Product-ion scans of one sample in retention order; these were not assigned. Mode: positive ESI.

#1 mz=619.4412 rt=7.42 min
strong (>30%): 477.9906 540.0059 558.0183 619.4382
medium (5-30%): 331.9521 393.9715 413.9806 415.9735 455.9911 475.9978

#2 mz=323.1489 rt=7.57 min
strong (>30%): 179.0669 186.2227 265.1092
medium (5-30%): 101.0631 119.0870 182.9968 184.2130 209.0789 235.1280 323.1467

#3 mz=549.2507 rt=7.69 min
strong (>30%): 521.2551 549.2532
medium (5-30%): 123.0411 421.2397 433.2001 461.1949 478.2401 493.2719 522.2595 523.2676

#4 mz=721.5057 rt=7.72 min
strong (>30%): 721.5052
medium (5-30%): 123.0404 195.0999 216.9258 237.1067 253.1077 399.1967 718.4310
weak (<5%): 347.1473

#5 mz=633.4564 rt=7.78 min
strong (>30%): 633.4559
medium (5-30%): 123.0803 137.0596 181.0847 197.0799 237.1063 631.3365 631.4544
weak (<5%): 123.0425 291.1622

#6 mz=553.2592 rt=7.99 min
strong (>30%): 553.2562
medium (5-30%): 123.0453 137.0609 163.0765 209.0802 223.0936 291.1603 419.1842 550.6265 551.2708

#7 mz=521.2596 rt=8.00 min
strong (>30%): 521.2552
medium (5-30%): 181.0846 462.2414 519.2606
weak (<5%): 123.0791 137.0581 239.1087 293.1362 377.1902 463.2461

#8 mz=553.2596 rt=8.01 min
strong (>30%): 553.2574
medium (5-30%): 123.0428 137.0596 179.0694 181.0839 193.0814 197.0785 307.1531 551.2693 551.3655

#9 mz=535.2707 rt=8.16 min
strong (>30%): 535.2733
weak (<5%): 123.0427 137.0544 193.0835 235.1284 253.1059 282.2814 405.1989 463.2866 507.2723

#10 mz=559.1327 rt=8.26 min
strong (>30%): 559.1317
medium (5-30%): 123.0438 137.0599 181.0833 195.1009 197.0803 237.1108 239.1292 295.1527 301.2112

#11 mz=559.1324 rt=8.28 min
strong (>30%): 559.1328
medium (5-30%): 123.0414 181.0847 193.0837 197.0783 209.0795 237.1106 311.1462
weak (<5%): 295.1508 369.2205

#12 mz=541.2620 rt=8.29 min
strong (>30%): 538.2896 539.2906
medium (5-30%): 123.0435 181.0831 195.1015 209.0792 286.0125 353.1954 356.0770 510.2946

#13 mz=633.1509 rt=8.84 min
strong (>30%): 633.1521
medium (5-30%): 123.0414 137.0571 181.0842 237.1115 329.1584 357.0737
weak (<5%): 311.1477 327.1451 341.1581

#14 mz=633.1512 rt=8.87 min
strong (>30%): 633.1490
medium (5-30%): 123.0412 137.0542 181.0867 197.0784 211.0956 255.1215 311.1489 329.1571 329.2468

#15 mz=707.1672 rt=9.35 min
strong (>30%): 707.1691
weak (<5%): 123.0404 181.0819 205.0467 209.0789 251.1245 255.1210 295.1476 358.0642 401.1838

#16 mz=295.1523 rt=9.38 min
strong (>30%): 123.0419 179.0674 237.1112
medium (5-30%): 90.9750 137.0563 181.0849 195.0994 235.0934 293.1349 295.1532

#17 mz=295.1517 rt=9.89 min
strong (>30%): 179.0674 237.1088
medium (5-30%): 123.0412 180.0734 195.0999 235.0937 238.1155 293.1374 293.1740 295.1483

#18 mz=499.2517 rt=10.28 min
strong (>30%): 123.0417 137.0578 179.0692 181.0835 195.1008 209.0791 237.1102 251.1260 295.1509 497.2669

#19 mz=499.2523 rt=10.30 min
strong (>30%): 123.0413 137.0583 179.0680 181.0836 195.1003 223.0941 237.1100 255.1226 295.1519 497.2718

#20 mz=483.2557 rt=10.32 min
strong (>30%): 123.0412 177.0893 179.0669 181.0844 195.0986 223.0945 235.1314 237.1109 295.1515 351.1784

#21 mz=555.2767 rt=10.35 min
strong (>30%): 123.0416 181.0843 193.0830 195.0993 209.0777 223.0936 237.1120 255.1228 295.1515 311.1456

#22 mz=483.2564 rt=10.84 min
strong (>30%): 123.0420 179.0681 181.0838 193.0834 209.0788 223.0928 235.1306 237.1103 295.1520 483.2598

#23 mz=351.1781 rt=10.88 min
strong (>30%): 235.0935 237.1088 293.1359 351.1754
medium (5-30%): 123.0424 179.0691 181.0835 291.1550 349.1631 349.1996

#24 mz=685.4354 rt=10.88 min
strong (>30%): 685.4345
medium (5-30%): 123.0422 237.1096 329.1595
weak (<5%): 137.0587 197.0792 209.0788 255.1198 295.1526 381.1900

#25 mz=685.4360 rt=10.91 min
strong (>30%): 685.4361
weak (<5%): 123.0421 137.0562 226.9511 237.1098 255.1197 295.1516 311.1492 329.1581 369.1891

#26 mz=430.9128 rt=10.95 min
strong (>30%): 90.9770 158.9638
medium (5-30%): 123.0428 181.0845 209.0791 226.9497 237.1100 295.1257 429.2924 429.3307

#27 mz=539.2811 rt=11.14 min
strong (>30%): 123.0423 179.0672 181.0836 195.0989 237.1110 251.1246 282.2804 295.1507 309.1682 539.2833

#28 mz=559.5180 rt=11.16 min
strong (>30%): 559.5173
medium (5-30%): 123.0425 137.0582 181.0840 195.0984 197.0792 209.0787 226.9520 237.1107 295.1511

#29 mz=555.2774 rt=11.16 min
strong (>30%): 123.0417 158.9629 181.0836 195.0995 197.0781 237.1106 251.1260 295.1534 311.1476 555.2842

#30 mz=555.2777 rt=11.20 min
strong (>30%): 123.0425 137.0558 181.0831 195.1000 197.0797 235.1338 237.1093 251.1251 295.1531 311.1489

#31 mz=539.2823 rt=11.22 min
strong (>30%): 282.2804
medium (5-30%): 123.0420 181.0842 195.0994 237.1095 251.1260 281.2955 283.2837 295.1507 299.3063

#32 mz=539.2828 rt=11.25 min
strong (>30%): 282.2802
medium (5-30%): 123.0420 181.0836 235.1313 237.1103 281.2959 283.2828 295.1502 299.3059 539.2847

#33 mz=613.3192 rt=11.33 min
strong (>30%): 123.0416 137.0576 181.0845 195.1009 197.0782 237.1088 295.1526 311.1470 313.1634 329.1590

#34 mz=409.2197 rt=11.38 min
strong (>30%): 179.0680 195.0995 223.0931 237.1105 351.1767 409.2177
medium (5-30%): 123.0406 181.0845 295.1501 407.2031

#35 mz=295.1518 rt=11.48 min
strong (>30%): 179.0681 237.1110
medium (5-30%): 90.9774 123.0427 158.9640 195.0997 235.0931 238.1145 293.1390 295.1530

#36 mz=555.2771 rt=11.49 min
strong (>30%): 123.0420 137.0569 179.1040 181.0871 193.0831 195.1008 197.0790 237.1116 295.1539 553.2952

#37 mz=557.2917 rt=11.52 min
strong (>30%): 123.0421 137.0578 179.0664 181.0829 195.0988 197.0790 237.1107 295.1509 311.1465 557.2915

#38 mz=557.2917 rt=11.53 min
strong (>30%): 123.0420 137.0587 158.9653 181.0841 195.0999 237.1096 251.1275 253.1402 295.1514 557.2932

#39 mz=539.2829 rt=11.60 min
strong (>30%): 123.0415 137.0584 181.0837 195.0988 209.0782 235.1323 237.1111 282.2802 295.1521 537.2977

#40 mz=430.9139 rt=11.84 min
strong (>30%): 90.9775 158.9641 226.9508
medium (5-30%): 123.0424 209.0784 223.0944 237.1089 295.1167 375.2152 429.3151

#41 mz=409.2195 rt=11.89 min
strong (>30%): 123.0416 179.0685 195.0998 223.0948 237.1092 351.1804 409.2214
medium (5-30%): 177.0892 181.0853 277.1437

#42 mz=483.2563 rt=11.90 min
strong (>30%): 123.0424 179.0681 181.0834 193.0838 195.0984 223.0952 237.1096 295.1524 483.2547
medium (5-30%): 137.0577

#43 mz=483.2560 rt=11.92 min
strong (>30%): 123.0417 181.0845 195.0992 223.0942 237.1089 293.1367 295.1508 353.1935 483.2570
medium (5-30%): 251.1228

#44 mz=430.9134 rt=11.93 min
strong (>30%): 90.9771 158.9638
medium (5-30%): 123.0428 183.0623 197.0800 209.0804 223.0934 226.9534 237.1129 429.3026

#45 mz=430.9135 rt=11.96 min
strong (>30%): 90.9768 158.9640
medium (5-30%): 123.0420 181.0824 197.0784 209.0803 226.9514 295.1196 429.2210 429.3021

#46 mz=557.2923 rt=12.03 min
strong (>30%): 123.0417 137.0573 158.9649 181.0838 193.0836 195.0990 197.0785 237.1101 295.1513 557.2971

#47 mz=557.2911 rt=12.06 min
strong (>30%): 123.0413 181.0848 195.1017 209.0804 223.0955 237.1104 255.1192 295.1515 353.1950 555.3085

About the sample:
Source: Rhinoceros unicornis
MS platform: maXis
Study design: Fecal extracts from rhinoceros were analysed by LC-MS/MS before and after fecal microbiota transplant (FMT).
Method: maXis C18 UHPLC positive
Extract: methanol
Material: feces
Study: SD Zoo - Rhino FMT - Maxis
Accession: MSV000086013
